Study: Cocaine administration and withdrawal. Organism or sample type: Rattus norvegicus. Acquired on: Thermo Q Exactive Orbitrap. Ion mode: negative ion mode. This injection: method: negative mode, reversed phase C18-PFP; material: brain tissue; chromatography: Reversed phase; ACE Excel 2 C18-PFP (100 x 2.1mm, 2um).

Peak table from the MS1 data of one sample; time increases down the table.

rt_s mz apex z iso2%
360 595.3 2.9e4 - -
360 672.1 1.5e4 - -
360 742.6 1.1e4 - -
360 805.2 1.0e4 - -
360 908.0 9.9e3 - -
360 649.0 9.3e3 - -
360 777.5 6.2e3 - -
360 567.6 5.5e3 - -
360 426.3 5.2e3 - -
360 452.4 1.7e4 - -
360 626.4 1.4e4 - -
360 668.1 1.2e4 - -
360 435.4 1.1e4 - -
360 762.7 1.1e4 - -
360 947.2 9.0e3 - -
360 585.5 8.1e3 1 -
360 650.9 8.0e3 - -
360 673.5 7.9e3 - -
360 498.4 7.9e3 - -
360 695.5 7.8e3 - -
360 828.7 7.6e3 - -
360 566.8 6.4e3 - -
360 622.1 6.1e3 - -
360 619.6 5.9e3 - -
360 756.7 5.8e3 - -
361 657.8 3.3e4 - -
361 395.5 2.7e4 - -
361 688.5 2.0e4 - -
361 636.2 1.6e4 - -
361 731.6 1.6e4 - -
361 885.6 1.5e4 - -
361 720.6 1.2e4 - -
361 726.4 1.1e4 - -
361 647.7 1.1e4 - -
361 898.3 1.0e4 - -
361 669.8 1.0e4 - -
361 836.7 8.2e3 - -
361 803.9 8.0e3 - -
361 451.7 6.6e3 - -
361 598.8 6.5e3 - -
361 602.6 6.4e3 - -
361 914.6 5.7e3 - -
361 365.5 5.5e3 - -
361 165.1 5.4e3 - -
361 658.8 3.2e4 - -
361 773.6 1.5e4 - -
361 473.4 1.4e4 - -
361 631.0 1.3e4 - -
361 904.4 1.1e4 - -
361 897.9 8.1e3 - -
361 429.0 6.8e3 - -
361 393.5 6.6e3 - -
361 665.9 6.2e3 - -
361 466.7 5.6e3 - -
361 782.0 2.2e4 - -
361 643.2 1.7e4 - -
361 979.9 1.6e4 1 -
361 903.1 1.5e4 - -
361 953.9 1.3e4 - -
361 909.8 1.3e4 - -
361 892.3 1.3e4 - -
361 610.9 1.0e4 - -
361 138.0 6.1e3 - -
361 679.8 5.8e3 - -
361 746.0 5.2e3 - -
361 696.3 5.2e3 - -
361 600.5 5.1e3 - -
362 625.3 2.5e4 - -
362 606.9 1.0e4 - -
362 685.3 9.6e3 - -
362 465.6 9.0e3 - -
362 587.3 8.6e3 - -
362 615.8 7.2e3 - -
362 328.4 6.3e3 - -
362 505.4 6.2e3 - -
362 746.8 5.3e3 - -
362 783.1 3.0e4 - -
362 951.6 2.8e4 - -
362 883.2 2.6e4 - -
362 906.4 1.1e4 - -
362 710.4 8.8e3 - -
362 872.3 8.7e3 - -
362 421.4 7.5e3 - -
362 608.9 7.1e3 - -
362 169.1 6.5e3 - -
362 612.3 6.4e3 - -
362 443.4 6.4e3 - -
362 697.7 5.6e3 - -
362 851.0 5.5e3 - -
363 325.4 3.2e4 1 -
363 940.0 1.2e4 - -
363 882.4 1.2e4 - -
363 804.8 1.1e4 - -
363 917.2 1.1e4 - -
363 519.5 9.5e3 - -
363 956.5 8.1e3 - -
363 249.3 6.1e3 - -
363 348.3 6.0e3 - -
363 706.6 5.4e3 - -
363 968.0 5.3e3 - -
363 797.1 1.6e4 - -
363 199.1 1.0e4 - -
363 889.5 9.4e3 - -
363 775.7 7.9e3 - -
363 375.3 7.8e3 - -
363 807.6 7.5e3 - -
363 603.4 7.5e3 - -
363 743.5 7.0e3 - -
363 668.3 6.9e3 - -
363 374.3 6.7e3 - -
363 704.5 5.9e3 - -
364 343.3 1.6e4 - -
364 129.0 1.5e4 - -
364 434.9 1.1e4 - -
364 805.7 1.0e4 - -
364 143.1 9.6e3 - -
364 926.6 8.7e3 1 -
364 933.4 7.1e3 - -
364 713.3 6.6e3 - -
364 504.4 5.7e3 - -
364 941.7 5.6e3 - -
364 329.3 3.7e4 - -
364 903.9 2.5e4 - -
364 404.4 2.4e4 - -
364 682.2 1.7e4 - -
364 373.1 1.4e4 - -
364 638.1 1.4e4 1 -
364 910.6 1.3e4 1 -
364 353.4 1.3e4 - -
364 684.0 1.2e4 - -
364 694.5 1.2e4 - -
364 829.8 1.2e4 - -
364 879.8 1.1e4 - -
364 900.3 9.9e3 - -
364 801.4 9.7e3 - -
364 434.7 9.4e3 - -
364 856.3 8.3e3 - -
364 356.7 6.8e3 - -
364 183.3 6.8e3 - -
364 187.1 5.2e3 - -
364 741.5 1.7e4 - -
364 267.3 1.7e4 - -
364 649.5 1.5e4 - -
364 298.4 1.0e4 - -
364 392.7 1.0e4 - -
364 611.1 8.9e3 - -
364 666.3 8.3e3 - -
364 854.5 8.2e3 - -
364 945.9 8.0e3 1 -
364 857.2 7.7e3 - -
364 886.7 7.5e3 - -
364 268.3 5.7e3 - -
364 956.0 5.4e3 - -
364 806.3 5.4e3 - -
364 620.9 5.2e3 - -
365 634.8 2.9e4 - -
365 943.8 1.9e4 - -
365 173.0 9.2e3 - -
365 802.5 9.0e3 - -
365 844.2 8.1e3 - -
365 340.5 7.8e3 - -
365 670.4 7.7e3 - -
365 915.1 6.0e3 - -
365 771.6 5.9e3 - -
365 296.3 5.2e3 - -
365 637.7 2.0e4 1 -
365 850.2 1.8e4 - -
365 634.0 1.7e4 - -
365 398.7 1.5e4 - -
365 631.5 1.3e4 - -
365 774.6 1.3e4 - -
365 675.9 9.9e3 - -
365 881.9 9.9e3 - -
365 855.3 9.3e3 - -
365 798.3 8.6e3 - -
365 367.4 6.4e3 - -
365 527.5 5.4e3 - -
365 508.5 5.2e3 - -
366 637.0 3.0e4 - -
366 682.8 3.0e4 - -
366 740.5 2.9e4 - -
366 944.4 1.9e4 - -
366 351.3 1.6e4 - -
366 650.5 1.4e4 - -
366 905.9 1.3e4 - -
366 927.1 1.2e4 - -
366 888.1 1.2e4 - -
366 626.5 1.1e4 - -
366 533.5 1.0e4 - -
366 872.4 9.7e3 - -
366 793.9 9.1e3 - -
366 835.5 8.4e3 - -
366 684.8 7.0e3 - -
366 671.2 2.0e4 - -
366 905.1 1.2e4 - -
366 681.7 1.2e4 - -
366 676.8 1.1e4 - -
366 895.7 1.0e4 - -
366 770.6 9.0e3 - -
366 668.7 6.9e3 - -
